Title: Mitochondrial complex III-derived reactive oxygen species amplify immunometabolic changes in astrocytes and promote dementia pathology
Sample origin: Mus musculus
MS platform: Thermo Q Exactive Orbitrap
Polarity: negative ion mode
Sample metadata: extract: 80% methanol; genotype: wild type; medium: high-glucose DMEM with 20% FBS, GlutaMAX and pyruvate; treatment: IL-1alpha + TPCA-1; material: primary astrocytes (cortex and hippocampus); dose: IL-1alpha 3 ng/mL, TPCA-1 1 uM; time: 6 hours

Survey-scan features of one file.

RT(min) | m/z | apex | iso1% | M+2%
0.22 | 142.025 | 4.2e4 | - | -
0.27 | 160.842 | 5.6e4 | - | -
0.27 | 195.811 | 4.6e4 | - | -
0.34 | 197.808 | 5.0e4 | - | -
0.36 | 162.839 | 5.6e4 | - | -
0.40 | 112.015 | 2.0e5 | - | -
0.65 | 89.014 | 5.2e4 | - | -
0.67 | 79.030 | 1.4e5 | - | -
0.69 | 112.015 | 2.1e5 | - | -
0.78 | 147.067 | 3.3e5 | - | -
0.78 | 159.067 | 3.3e5 | - | -
0.78 | 157.052 | 3.2e5 | - | -
0.78 | 173.083 | 3.1e5 | - | -
0.78 | 175.062 | 3.0e5 | - | -
0.78 | 134.072 | 2.9e5 | - | -
0.78 | 144.057 | 2.4e5 | - | -
0.78 | 186.078 | 2.4e5 | - | -
0.78 | 162.067 | 2.4e5 | - | -
0.78 | 146.072 | 2.1e5 | - | -
0.78 | 189.078 | 2.0e5 | - | -
0.78 | 135.068 | 2.0e5 | - | -
0.78 | 200.094 | 1.9e5 | - | -
0.78 | 225.089 | 1.9e5 | - | -
0.78 | 198.078 | 1.8e5 | - | -
0.78 | 172.062 | 1.5e5 | - | -
0.78 | 161.083 | 1.5e5 | - | -
0.78 | 215.105 | 1.3e5 | - | -
0.78 | 216.089 | 1.3e5 | - | -
0.78 | 213.089 | 1.2e5 | - | -
0.78 | 212.094 | 1.2e5 | - | -
0.78 | 190.073 | 1.2e5 | - | -
0.78 | 174.078 | 1.2e5 | - | -
0.78 | 160.051 | 1.1e5 | - | -
0.78 | 160.062 | 1.1e5 | - | -
0.78 | 187.062 | 1.1e5 | - | -
0.78 | 180.078 | 1.1e5 | - | -
0.78 | 165.078 | 1.1e5 | - | -
0.78 | 205.073 | 1.0e5 | - | -
0.78 | 164.083 | 1.0e5 | - | -
0.78 | 210.078 | 1.0e5 | - | -
0.78 | 204.089 | 1.0e5 | - | -
0.78 | 162.078 | 1.0e5 | - | -
0.78 | 191.094 | 9.8e4 | - | -
0.78 | 201.078 | 9.5e4 | - | -
0.78 | 183.067 | 9.1e4 | - | -
0.78 | 239.105 | 9.1e4 | - | -
0.78 | 158.072 | 8.9e4 | - | -
0.78 | 203.094 | 8.2e4 | - | -
0.78 | 214.073 | 8.1e4 | - | -
0.78 | 174.067 | 8.0e4 | - | -
0.78 | 176.083 | 7.9e4 | - | -
0.78 | 156.057 | 7.9e4 | - | -
0.78 | 138.031 | 7.8e4 | - | -
0.78 | 201.089 | 7.7e4 | - | -
0.78 | 192.089 | 7.7e4 | - | -
0.78 | 188.094 | 7.4e4 | - | -
0.78 | 228.089 | 7.1e4 | - | -
0.78 | 149.083 | 7.1e4 | - | -
0.78 | 148.063 | 7.0e4 | - | -
0.78 | 218.104 | 7.0e4 | - | -
0.78 | 230.104 | 6.9e4 | - | -
0.78 | 243.099 | 6.9e4 | - | -
0.78 | 227.105 | 6.8e4 | - | -
0.78 | 255.100 | 6.4e4 | - | -
0.78 | 217.084 | 6.4e4 | - | -
0.78 | 237.089 | 6.2e4 | - | -
0.78 | 254.116 | 6.0e4 | - | -
0.78 | 151.062 | 6.0e4 | - | -
0.78 | 219.088 | 5.9e4 | - | -
0.78 | 257.115 | 5.3e4 | - | -
0.78 | 229.084 | 5.2e4 | - | -
0.78 | 178.073 | 4.9e4 | - | -
0.78 | 224.094 | 4.6e4 | - | -
0.78 | 199.062 | 4.2e4 | - | -
0.78 | 220.083 | 4.1e4 | - | -
0.78 | 149.072 | 3.2e4 | - | -
0.78 | 215.093 | 3.2e4 | - | -
0.78 | 164.058 | 3.2e4 | - | -
0.87 | 103.015 | 1.4e5 | - | -
1.20 | 171.077 | 6.0e4 | - | -
1.23 | 125.047 | 3.4e4 | - | -
1.34 | 95.025 | 4.3e5 | - | -
1.34 | 171.067 | 4.2e5 | - | -
1.34 | 162.067 | 4.1e5 | - | -
1.34 | 173.083 | 4.0e5 | - | -
1.34 | 157.052 | 3.7e5 | - | -
1.34 | 202.073 | 3.3e5 | - | -
1.34 | 146.072 | 3.0e5 | - | -
1.34 | 127.051 | 3.0e5 | - | -
1.34 | 189.078 | 3.0e5 | - | -
1.34 | 149.047 | 3.0e5 | - | -
1.34 | 200.094 | 2.9e5 | - | -
1.34 | 110.036 | 2.9e5 | - | -
1.34 | 186.078 | 2.7e5 | - | -
1.34 | 131.036 | 2.6e5 | - | -
1.34 | 121.041 | 2.6e5 | - | -
1.34 | 81.046 | 2.6e5 | - | -
1.34 | 139.051 | 2.5e5 | - | -
1.34 | 160.063 | 2.4e5 | - | -
1.34 | 144.057 | 2.4e5 | - | -
1.34 | 135.056 | 2.3e5 | - | -
1.34 | 115.051 | 2.2e5 | - | -
1.34 | 166.062 | 2.2e5 | - | -
1.34 | 133.041 | 2.1e5 | - | -
1.34 | 215.105 | 2.1e5 | - | -
1.34 | 178.062 | 2.1e5 | - | -
1.34 | 192.089 | 2.1e5 | - | -
1.34 | 225.089 | 2.1e5 | - | -
1.34 | 107.025 | 2.1e5 | - | -
1.34 | 154.062 | 2.1e5 | - | -
1.34 | 172.063 | 2.0e5 | - | -
1.34 | 141.067 | 2.0e5 | - | -
1.34 | 180.078 | 1.9e5 | - | -
1.34 | 198.078 | 1.9e5 | - | -
1.34 | 174.078 | 1.9e5 | - | -
1.34 | 191.094 | 1.9e5 | - | -
1.34 | 204.089 | 1.9e5 | - | -
1.34 | 216.089 | 1.9e5 | - | -
1.34 | 190.073 | 1.8e5 | - | -
1.34 | 140.046 | 1.8e5 | - | -
1.34 | 161.083 | 1.7e5 | - | -
1.34 | 82.030 | 1.7e5 | - | -
1.34 | 205.073 | 1.7e5 | - | -
1.34 | 193.073 | 1.7e5 | - | -
1.34 | 164.083 | 1.7e5 | - | -
1.34 | 162.078 | 1.6e5 | - | -
1.34 | 111.056 | 1.6e5 | - | -
1.34 | 165.078 | 1.6e5 | - | -
1.34 | 151.062 | 1.6e5 | - | -
1.34 | 123.068 | 1.6e5 | - | -
1.34 | 213.089 | 1.6e5 | - | -
1.34 | 168.078 | 1.5e5 | - | -
1.34 | 217.084 | 1.5e5 | - | -
1.34 | 152.046 | 1.5e5 | - | -
1.34 | 160.051 | 1.5e5 | - | -
1.34 | 187.062 | 1.5e5 | - | -
1.34 | 201.089 | 1.4e5 | - | -
1.34 | 116.025 | 1.4e5 | - | -
1.34 | 149.083 | 1.4e5 | - | -
1.34 | 185.083 | 1.4e5 | - | -
1.34 | 108.020 | 1.3e5 | - | -
1.34 | 201.078 | 1.3e5 | - | -
1.34 | 137.047 | 1.3e5 | - | -
1.34 | 192.078 | 1.3e5 | - | -
1.34 | 203.094 | 1.3e5 | - | -
1.34 | 214.073 | 1.3e5 | - | -
1.34 | 199.073 | 1.3e5 | - | -
1.34 | 176.083 | 1.2e5 | - | -
1.34 | 94.041 | 1.2e5 | - | -
1.34 | 164.046 | 1.2e5 | - | -
1.34 | 173.046 | 1.2e5 | - | -
1.34 | 212.094 | 1.2e5 | - | -
1.34 | 126.067 | 1.2e5 | - | -
1.34 | 152.083 | 1.2e5 | - | -
1.34 | 174.067 | 1.1e5 | - | -
1.34 | 218.104 | 1.1e5 | - | -
1.34 | 178.073 | 1.1e5 | - | -
1.34 | 207.088 | 1.1e5 | - | -
1.34 | 138.031 | 1.1e5 | - | -
1.34 | 153.067 | 1.1e5 | - | -
1.34 | 188.094 | 1.1e5 | - | -
1.34 | 158.072 | 1.1e5 | - | -
1.34 | 119.025 | 1.0e5 | - | -
1.34 | 146.036 | 1.0e5 | - | -
1.34 | 137.072 | 1.0e5 | - | -
1.34 | 164.058 | 1.0e5 | - | -
1.34 | 119.061 | 9.9e4 | - | -
1.34 | 219.088 | 9.8e4 | - | -
1.34 | 243.100 | 9.7e4 | - | -
1.34 | 228.089 | 9.7e4 | - | -
1.34 | 230.104 | 9.6e4 | - | -
1.34 | 214.110 | 8.9e4 | - | -
1.34 | 104.025 | 8.8e4 | - | -
1.34 | 231.100 | 8.7e4 | - | -
1.34 | 257.115 | 8.6e4 | - | -
1.34 | 229.084 | 8.5e4 | - | -
1.34 | 156.057 | 8.4e4 | - | -
1.34 | 117.046 | 8.4e4 | - | -
1.34 | 139.062 | 8.3e4 | - | -
1.34 | 241.084 | 8.3e4 | - | -
1.34 | 112.052 | 8.3e4 | - | -
1.34 | 226.084 | 7.8e4 | - | -
1.34 | 227.105 | 7.8e4 | - | -
1.34 | 210.078 | 7.7e4 | - | -
1.34 | 179.094 | 7.6e4 | - | -
1.34 | 115.030 | 7.5e4 | - | -
1.34 | 98.036 | 7.5e4 | - | -
1.34 | 232.084 | 7.3e4 | - | -
1.34 | 221.104 | 7.1e4 | - | -
1.34 | 190.062 | 7.0e4 | - | -
1.34 | 187.073 | 6.7e4 | - | -
1.34 | 176.094 | 6.2e4 | - | -
1.34 | 237.089 | 6.1e4 | - | -
1.34 | 210.088 | 6.1e4 | - | -
1.34 | 142.041 | 6.0e4 | - | -
1.34 | 80.025 | 5.4e4 | - | -
1.34 | 215.093 | 5.3e4 | - | -
1.34 | 208.073 | 5.0e4 | - | -
1.34 | 149.072 | 4.8e4 | - | -
1.34 | 196.073 | 4.7e4 | - | -
